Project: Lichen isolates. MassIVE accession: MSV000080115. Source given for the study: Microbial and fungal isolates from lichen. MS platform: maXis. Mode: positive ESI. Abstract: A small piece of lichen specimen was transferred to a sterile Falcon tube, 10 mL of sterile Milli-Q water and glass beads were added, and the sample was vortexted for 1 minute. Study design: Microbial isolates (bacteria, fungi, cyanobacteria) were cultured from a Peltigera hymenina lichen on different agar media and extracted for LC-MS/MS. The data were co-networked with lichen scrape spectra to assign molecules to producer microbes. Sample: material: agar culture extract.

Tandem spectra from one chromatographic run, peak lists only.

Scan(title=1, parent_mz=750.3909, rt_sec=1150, x=np.array([714.374, 713.388, 712.381, 711.377, 710.383, 709.379, 696.360, 695.342, 694.342, 693.347]), abundance=np.array([3, 3, 19, 51, 41, 100, 3, 4, 2, 6]))

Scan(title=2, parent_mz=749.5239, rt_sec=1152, x=np.array([749.533, 713.385, 712.382, 712.309, 711.376, 710.382, 709.378, 695.329, 694.347, 693.346, 653.342]), abundance=np.array([49, 5, 18, 2, 49, 44, 100, 4, 3, 4, 2]))

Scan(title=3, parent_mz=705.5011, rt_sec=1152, x=np.array([705.510, 703.450, 701.524, 682.208, 650.250, 641.283, 631.357, 585.504, 585.384, 574.232, 556.292, 504.697, 439.139, 400.955, 400.194, 397.284, 247.144, 237.162, 214.165, 197.131, 187.115, 165.125, 145.096, 136.116, 135.115, 121.099, 119.083, 117.096]), abundance=np.array([100, 6, 5, 5, 5, 5, 5, 5, 5, 5, 6, 6, 5, 5, 5, 6, 6, 5, 6, 6, 6, 5, 6, 5, 5, 5, 6, 8]))

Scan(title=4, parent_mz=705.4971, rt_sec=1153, x=np.array([703.702, 703.504, 703.081, 701.513, 693.358, 670.716, 605.633, 554.356, 512.413, 464.355, 372.957, 311.889, 281.846, 277.178, 263.231, 249.076, 242.191, 225.221, 216.191, 179.116, 175.132, 171.102, 161.126, 159.141, 145.108, 135.113, 127.984, 120.013]), abundance=np.array([69, 100, 75, 73, 78, 72, 75, 72, 69, 77, 81, 86, 77, 84, 72, 69, 70, 80, 97, 70, 75, 67, 70, 80, 72, 72, 69, 70]))

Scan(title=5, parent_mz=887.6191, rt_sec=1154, x=np.array([885.753, 885.554, 884.821, 884.602, 883.867, 881.643, 711.415, 697.437, 634.487, 496.818, 469.296, 457.309, 456.310, 455.310, 427.279, 337.140, 329.174, 307.898, 301.194, 297.242, 290.931, 287.178, 274.091, 259.127, 239.091, 173.073, 155.142, 146.049]), abundance=np.array([8, 9, 9, 13, 10, 11, 9, 9, 10, 9, 12, 9, 35, 100, 9, 11, 11, 9, 10, 13, 10, 10, 9, 11, 8, 9, 8, 10]))

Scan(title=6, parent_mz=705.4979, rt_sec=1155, x=np.array([703.537, 703.477, 686.124, 639.465, 613.485, 612.501, 612.461, 599.238, 493.589, 455.311, 443.334, 433.394, 371.187, 327.298, 306.192, 290.021, 277.201, 273.176, 239.131, 236.149, 234.833, 227.813, 215.148, 162.136, 150.104, 147.119, 145.098, 125.129]), abundance=np.array([59, 94, 58, 56, 85, 72, 58, 54, 62, 61, 100, 54, 60, 58, 66, 54, 54, 58, 55, 75, 66, 84, 61, 58, 56, 55, 64, 61]))

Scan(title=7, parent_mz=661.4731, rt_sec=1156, x=np.array([659.572, 658.538, 641.502, 621.350, 556.288, 537.918, 471.221, 461.272, 420.983, 411.150, 408.294, 359.067, 334.908, 330.171, 313.191, 302.211, 301.149, 272.167, 253.135, 248.841, 245.823, 244.162, 233.164, 215.141, 186.124, 185.122, 151.968, 137.108]), abundance=np.array([53, 76, 84, 73, 54, 56, 61, 66, 55, 49, 57, 55, 51, 51, 54, 64, 57, 57, 54, 57, 60, 64, 100, 67, 64, 81, 52, 60]))

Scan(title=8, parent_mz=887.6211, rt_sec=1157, x=np.array([885.514, 883.789, 883.589, 715.980, 484.308, 469.296, 456.313, 455.880, 455.312, 454.373, 445.272, 431.346, 425.800, 423.310, 417.251, 401.294, 369.372, 355.196, 335.021, 330.160, 314.845, 294.933, 291.328, 265.948, 244.169, 223.132, 173.077, 159.029]), abundance=np.array([9, 14, 13, 9, 9, 9, 30, 9, 100, 12, 9, 9, 9, 8, 9, 10, 9, 9, 9, 8, 10, 8, 11, 10, 9, 10, 9, 8]))

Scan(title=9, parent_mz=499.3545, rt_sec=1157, x=np.array([499.359, 497.831, 497.342, 496.820, 496.338, 491.442, 480.345, 478.394, 473.843, 458.354, 456.316, 455.314, 449.300, 438.289, 422.144, 419.306, 315.732, 298.134, 286.108, 282.077, 279.189, 278.232, 257.101, 226.089, 198.091, 141.103, 126.928, 109.106]), abundance=np.array([100, 9, 24, 14, 30, 7, 7, 6, 8, 9, 8, 24, 6, 7, 7, 6, 7, 7, 9, 8, 6, 8, 6, 11, 7, 6, 9, 6]))

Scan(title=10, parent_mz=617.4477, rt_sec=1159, x=np.array([617.456, 615.938, 615.701, 615.429, 614.890, 601.599, 577.264, 528.015, 520.341, 475.799, 466.282, 455.272, 436.986, 434.099, 429.269, 422.291, 361.234, 347.124, 338.325, 325.080, 305.120, 303.946, 271.796, 217.108, 204.163, 173.081, 161.020, 123.109]), abundance=np.array([100, 5, 5, 4, 6, 4, 4, 5, 5, 5, 5, 5, 4, 4, 4, 6, 5, 4, 4, 4, 4, 4, 4, 4, 5, 4, 6, 4]))

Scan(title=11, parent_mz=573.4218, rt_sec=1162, x=np.array([571.490, 571.363, 570.851, 570.482, 570.416, 570.004, 563.253, 515.373, 513.445, 493.001, 482.767, 456.365, 419.123, 406.673, 404.358, 395.834, 372.177, 360.086, 357.164, 348.725, 321.146, 228.053, 224.198, 187.082, 173.922, 160.927, 152.058, 123.039]), abundance=np.array([80, 89, 83, 76, 100, 74, 70, 74, 70, 70, 81, 83, 94, 94, 76, 70, 68, 74, 74, 80, 100, 78, 70, 76, 87, 94, 91, 94]))

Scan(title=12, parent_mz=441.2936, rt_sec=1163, x=np.array([439.392, 439.359, 438.419, 438.335, 438.244, 437.864, 423.363, 421.349, 405.872, 403.310, 383.349, 367.301, 362.859, 359.353, 348.702, 293.145, 292.127, 287.242, 231.889, 228.095, 189.132, 118.115, 55.958]), abundance=np.array([56, 100, 33, 44, 78, 44, 88, 37, 48, 52, 49, 55, 52, 90, 48, 43, 50, 43, 52, 51, 43, 44, 57]))

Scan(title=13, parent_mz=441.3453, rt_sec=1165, x=np.array([439.458, 439.381, 439.301, 438.415, 438.341, 438.231, 421.362, 401.453, 387.330, 386.900, 384.320, 384.148, 369.414, 354.884, 338.904, 334.256, 315.170, 259.720, 247.232, 173.073, 146.989, 116.844]), abundance=np.array([45, 48, 87, 47, 39, 55, 100, 42, 51, 51, 40, 54, 44, 51, 45, 58, 51, 44, 42, 49, 66, 47]))

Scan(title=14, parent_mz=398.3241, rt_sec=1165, x=np.array([396.417, 396.327, 395.810, 391.679, 380.342, 379.377, 365.697, 358.301, 358.139, 301.124, 290.927, 288.278, 262.850, 216.218, 206.047, 197.107, 189.168, 173.081, 145.113, 137.131]), abundance=np.array([51, 65, 35, 56, 49, 50, 49, 67, 64, 62, 62, 76, 58, 67, 62, 61, 75, 76, 78, 100]))

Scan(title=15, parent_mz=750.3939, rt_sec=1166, x=np.array([718.456, 713.391, 712.379, 711.379, 711.172, 710.381, 709.378, 709.075, 694.333, 693.351, 676.787, 655.321, 618.342, 595.372, 591.643, 528.638, 468.249, 348.290, 334.289, 294.182, 278.183, 233.173, 181.945]), abundance=np.array([2, 6, 17, 50, 2, 51, 100, 3, 4, 7, 2, 6, 2, 4, 2, 2, 2, 2, 2, 2, 2, 2, 2]))

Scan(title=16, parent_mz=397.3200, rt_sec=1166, x=np.array([395.383, 395.197, 383.269, 374.296, 341.022, 340.276, 340.111, 321.206, 319.852, 317.046, 301.149, 272.019, 254.877, 204.946, 183.919, 173.070, 168.074, 165.161, 93.910, 73.909]), abundance=np.array([63, 71, 54, 63, 81, 66, 83, 85, 61, 61, 83, 73, 100, 66, 73, 70, 64, 64, 86, 66]))

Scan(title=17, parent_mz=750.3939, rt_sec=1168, x=np.array([750.400, 748.559, 748.518, 732.405, 727.382, 714.143, 713.482, 713.396, 712.383, 711.382, 710.561, 710.380, 709.377, 696.341, 694.361, 693.349, 655.310, 653.316, 586.209, 521.238, 471.304, 318.179, 317.180, 298.726, 255.042, 254.083, 217.111, 173.078]), abundance=np.array([4, 3, 4, 2, 2, 2, 2, 7, 34, 51, 3, 49, 100, 3, 4, 8, 3, 4, 2, 2, 2, 3, 2, 3, 2, 2, 2, 3]))

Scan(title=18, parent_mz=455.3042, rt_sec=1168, x=np.array([453.199, 452.991, 446.133, 439.532, 422.979, 413.284, 401.107, 393.280, 371.157, 366.063, 365.355, 331.754, 315.152, 275.768, 270.116, 269.112, 265.130, 264.862, 259.201, 144.933]), abundance=np.array([85, 75, 77, 71, 79, 87, 79, 81, 88, 67, 79, 77, 83, 73, 77, 100, 81, 85, 69, 88]))

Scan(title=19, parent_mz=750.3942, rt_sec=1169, x=np.array([747.544, 727.683, 717.570, 713.375, 712.382, 711.378, 710.383, 709.377, 695.377, 694.354, 693.346, 654.315, 653.312, 638.675, 637.272, 558.581, 516.847, 512.796, 464.136, 456.127, 449.777, 417.299, 399.685, 332.145, 315.046, 208.106, 184.070, 147.122]), abundance=np.array([4, 4, 3, 4, 33, 68, 56, 100, 3, 4, 5, 3, 3, 4, 3, 3, 3, 3, 3, 3, 3, 3, 3, 3, 3, 3, 3, 3]))

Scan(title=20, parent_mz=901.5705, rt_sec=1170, x=np.array([899.653, 899.563, 898.730, 897.800, 886.853, 701.534, 639.570, 571.313, 549.394, 528.349, 493.425, 479.370, 469.290, 456.316, 455.320, 441.280, 416.941, 389.284, 388.274, 387.267, 369.263, 365.096, 306.206, 293.220, 291.127, 282.180, 243.945, 145.048]), abundance=np.array([49, 100, 47, 83, 62, 45, 48, 48, 43, 61, 43, 48, 72, 64, 48, 46, 54, 44, 58, 58, 53, 48, 50, 46, 54, 46, 45, 45]))

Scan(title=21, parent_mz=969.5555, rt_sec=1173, x=np.array([969.568, 967.895, 967.693, 966.871, 966.799, 965.376, 924.595, 904.467, 902.587, 901.581, 783.935, 667.336, 663.495, 645.336, 538.328, 507.267, 503.271, 467.340, 461.113, 456.317, 453.287, 443.052, 399.163, 392.293, 294.178, 272.203, 265.146, 165.015]), abundance=np.array([36, 13, 19, 11, 11, 9, 10, 9, 29, 100, 9, 10, 10, 10, 17, 9, 10, 10, 9, 9, 8, 9, 10, 9, 11, 13, 11, 11]))

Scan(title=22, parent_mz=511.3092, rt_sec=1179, x=np.array([509.549, 509.342, 509.262, 508.549, 507.438, 499.266, 492.953, 468.283, 456.309, 429.516, 413.261, 359.349, 347.288, 329.864, 329.318, 284.298, 271.094, 256.255, 256.102, 218.989, 189.861, 171.141, 149.059, 128.144]), abundance=np.array([66, 100, 62, 49, 51, 54, 48, 50, 60, 45, 66, 51, 59, 74, 60, 50, 49, 35, 50, 52, 49, 67, 50, 43]))

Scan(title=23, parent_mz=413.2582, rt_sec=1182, x=np.array([411.335, 411.304, 411.230, 410.319, 372.262, 371.165, 349.283, 349.184, 317.716, 303.149, 301.143, 211.092, 189.009, 182.082, 153.123, 132.991]), abundance=np.array([100, 86, 37, 40, 62, 34, 40, 45, 51, 46, 57, 41, 51, 53, 60, 54]))

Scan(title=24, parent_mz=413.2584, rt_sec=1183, x=np.array([411.319, 411.186, 398.297, 396.864, 393.016, 378.308, 373.168, 371.161, 350.798, 301.134, 300.045, 291.980, 250.104, 217.100, 193.906, 189.010, 177.118, 171.005]), abundance=np.array([71, 34, 29, 27, 32, 28, 48, 55, 36, 100, 35, 28, 30, 35, 27, 43, 25, 32]))

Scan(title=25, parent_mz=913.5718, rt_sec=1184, x=np.array([913.580, 911.591, 910.762, 906.316, 883.563, 850.169, 768.713, 703.458, 645.499, 633.509, 599.336, 589.248, 584.306, 573.460, 535.060, 492.392, 479.327, 429.232, 399.016, 393.304, 343.879, 296.995, 269.942, 251.122, 219.122, 217.108, 189.135, 171.949]), abundance=np.array([100, 15, 9, 10, 8, 8, 8, 9, 8, 9, 8, 11, 8, 8, 9, 10, 8, 9, 10, 10, 8, 10, 11, 9, 10, 12, 8, 12]))

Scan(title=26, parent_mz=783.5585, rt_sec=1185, x=np.array([781.695, 780.501, 742.866, 431.297, 414.269, 413.266, 395.306, 394.298, 393.297, 387.249, 383.829, 349.164, 341.938, 303.160, 302.147, 301.142, 285.292, 236.982, 225.087, 217.144, 216.933, 204.991, 189.022, 180.962, 173.072, 159.805, 64.070, 55.021]), abundance=np.array([4, 6, 4, 4, 12, 56, 5, 40, 100, 4, 4, 4, 4, 4, 4, 8, 4, 4, 4, 4, 4, 4, 4, 4, 5, 4, 5, 4]))

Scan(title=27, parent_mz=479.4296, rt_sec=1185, x=np.array([479.436, 477.194, 476.282, 474.936, 471.836, 462.430, 461.422, 460.038, 441.296, 436.970, 422.363, 421.365, 413.265, 377.167, 371.166, 365.146, 350.940, 339.279, 337.254, 334.264, 331.167, 321.332, 246.064, 234.089, 226.155, 211.100, 140.966, 125.105]), abundance=np.array([100, 10, 10, 11, 13, 9, 35, 9, 16, 10, 9, 24, 10, 8, 8, 10, 10, 12, 11, 11, 10, 16, 8, 8, 10, 9, 8, 11]))

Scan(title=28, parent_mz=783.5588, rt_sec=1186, x=np.array([781.741, 781.660, 781.510, 781.484, 781.063, 779.573, 779.520, 739.656, 537.904, 414.263, 413.263, 413.187, 410.263, 409.267, 395.351, 395.283, 394.299, 393.295, 348.996, 348.301, 301.135, 282.171, 279.170, 239.960, 215.122, 205.199, 184.067, 173.079]), abundance=np.array([11, 12, 8, 8, 8, 6, 9, 6, 6, 17, 45, 6, 6, 10, 6, 6, 45, 100, 9, 7, 13, 6, 8, 9, 9, 6, 7, 6]))

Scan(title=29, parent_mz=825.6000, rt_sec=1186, x=np.array([823.899, 823.570, 823.524, 813.239, 639.420, 457.321, 456.312, 455.310, 455.237, 455.134, 426.235, 403.402, 394.301, 393.295, 369.081, 360.237, 354.244, 338.135, 337.122, 323.278, 305.747, 282.174, 257.077, 244.287, 243.882, 217.106, 149.020, 118.128]), abundance=np.array([7, 8, 9, 7, 8, 7, 13, 52, 9, 7, 9, 6, 33, 100, 7, 6, 8, 7, 7, 9, 7, 7, 7, 6, 7, 11, 6, 7]))

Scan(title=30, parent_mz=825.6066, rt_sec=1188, x=np.array([823.528, 780.440, 765.741, 742.512, 459.435, 457.931, 456.824, 456.309, 455.995, 455.313, 453.164, 451.310, 437.181, 397.142, 395.379, 395.307, 394.298, 393.295, 362.920, 340.148, 329.260, 297.973, 281.178, 281.155, 258.163, 226.953, 165.117, 114.028]), abundance=np.array([13, 7, 7, 9, 8, 9, 9, 13, 8, 49, 8, 7, 7, 7, 7, 7, 44, 100, 8, 7, 9, 11, 8, 7, 8, 14, 9, 8]))

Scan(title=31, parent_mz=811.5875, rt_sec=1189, x=np.array([809.611, 742.827, 681.154, 638.902, 541.105, 513.103, 454.984, 445.389, 445.053, 442.294, 441.299, 394.294, 393.298, 392.756, 379.905, 360.728, 351.839, 340.141, 337.159, 315.167, 304.985, 304.263, 272.926, 258.106, 195.801, 187.033, 150.148, 129.989]), abundance=np.array([11, 10, 8, 10, 8, 8, 8, 9, 8, 12, 36, 19, 100, 9, 8, 9, 12, 9, 8, 15, 10, 10, 9, 8, 13, 9, 10, 12]))

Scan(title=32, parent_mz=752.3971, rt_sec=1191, x=np.array([750.513, 749.929, 712.387, 711.377, 710.378, 709.384, 685.098, 681.529, 652.004, 634.934, 522.847, 502.317, 499.284, 497.382, 451.878, 447.934, 438.306, 371.161, 362.920, 349.183, 333.245, 305.076, 265.971, 226.950, 217.110, 204.183, 198.949, 96.989]), abundance=np.array([10, 11, 25, 55, 43, 100, 8, 9, 11, 9, 8, 9, 8, 8, 9, 9, 10, 11, 9, 11, 12, 8, 10, 10, 11, 8, 8, 13]))

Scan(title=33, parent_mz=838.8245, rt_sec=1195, x=np.array([820.201, 772.862, 771.198, 702.864, 696.532, 682.832, 659.423, 634.887, 634.842, 615.780, 566.888, 565.139, 562.445, 430.903, 423.183, 393.303, 369.142, 362.937, 361.976, 294.936, 265.955, 226.949, 209.184, 190.880, 173.078, 168.084, 158.966, 146.914]), abundance=np.array([10, 10, 9, 16, 9, 8, 9, 10, 14, 10, 30, 9, 8, 23, 9, 9, 12, 10, 9, 18, 8, 100, 11, 9, 9, 8, 20, 9]))

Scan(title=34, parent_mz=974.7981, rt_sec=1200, x=np.array([974.799, 970.864, 872.824, 839.836, 838.840, 804.849, 770.850, 764.998, 703.867, 702.861, 667.967, 566.889, 561.049, 502.950, 498.916, 431.908, 430.907, 386.188, 368.886, 363.919, 362.927, 312.346, 294.939, 226.951, 226.807, 158.964, 117.027, 106.957]), abundance=np.array([8, 7, 7, 11, 23, 8, 24, 8, 8, 29, 8, 35, 8, 8, 11, 14, 53, 8, 8, 8, 54, 9, 16, 100, 8, 22, 10, 8]))

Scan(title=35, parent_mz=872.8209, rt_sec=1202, x=np.array([838.819, 803.172, 795.552, 773.919, 772.866, 771.352, 770.840, 725.750, 702.860, 651.032, 634.874, 579.351, 566.888, 507.128, 498.900, 455.306, 431.917, 430.912, 413.267, 362.925, 313.134, 294.940, 227.960, 226.949, 217.008, 204.128, 175.973, 158.962]), abundance=np.array([19, 7, 7, 8, 8, 9, 11, 8, 21, 8, 23, 7, 11, 8, 14, 7, 11, 48, 9, 30, 8, 9, 8, 100, 7, 7, 7, 22]))

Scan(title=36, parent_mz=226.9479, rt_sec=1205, x=np.array([225.197, 212.134, 208.184, 208.086, 207.179, 205.037, 188.107, 184.098, 159.961, 158.963, 158.835, 141.908, 140.187, 137.112, 117.021, 90.976, 58.923]), abundance=np.array([8, 6, 6, 5, 11, 6, 5, 9, 9, 100, 7, 5, 5, 5, 6, 11, 6]))

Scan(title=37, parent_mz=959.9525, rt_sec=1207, x=np.array([934.711, 908.812, 887.962, 873.843, 856.805, 853.208, 822.462, 663.700, 654.380, 578.850, 540.891, 414.277, 405.849, 391.235, 226.941, 200.136, 174.028, 122.917]), abundance=np.array([80, 63, 60, 58, 88, 58, 75, 58, 100, 72, 82, 78, 62, 70, 62, 60, 77, 77]))

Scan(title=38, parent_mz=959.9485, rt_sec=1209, x=np.array([893.676, 886.179, 859.095, 853.649, 851.267, 838.446, 519.797, 303.042, 275.996, 262.915, 232.897, 225.748]), abundance=np.array([84, 100, 70, 94, 76, 78, 74, 70, 74, 96, 74, 100]))

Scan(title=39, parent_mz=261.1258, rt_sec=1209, x=np.array([259.153, 220.036, 210.219, 207.793, 175.006, 150.912, 121.942, 110.123, 94.020, 70.022]), abundance=np.array([88, 62, 62, 100, 90, 60, 78, 100, 67, 72]))

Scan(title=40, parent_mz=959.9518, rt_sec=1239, x=np.array([941.000, 916.531, 912.750, 856.500, 855.656, 851.678, 839.841, 822.534, 801.059, 692.981, 356.063, 204.977, 119.020]), abundance=np.array([64, 64, 67, 89, 70, 59, 66, 67, 100, 57, 59, 67, 95]))

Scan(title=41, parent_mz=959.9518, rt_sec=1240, x=np.array([934.052, 894.620, 864.681, 863.616, 837.570, 762.605, 587.631, 529.132, 260.828, 107.970]), abundance=np.array([83, 60, 74, 60, 84, 79, 100, 69, 71, 98]))
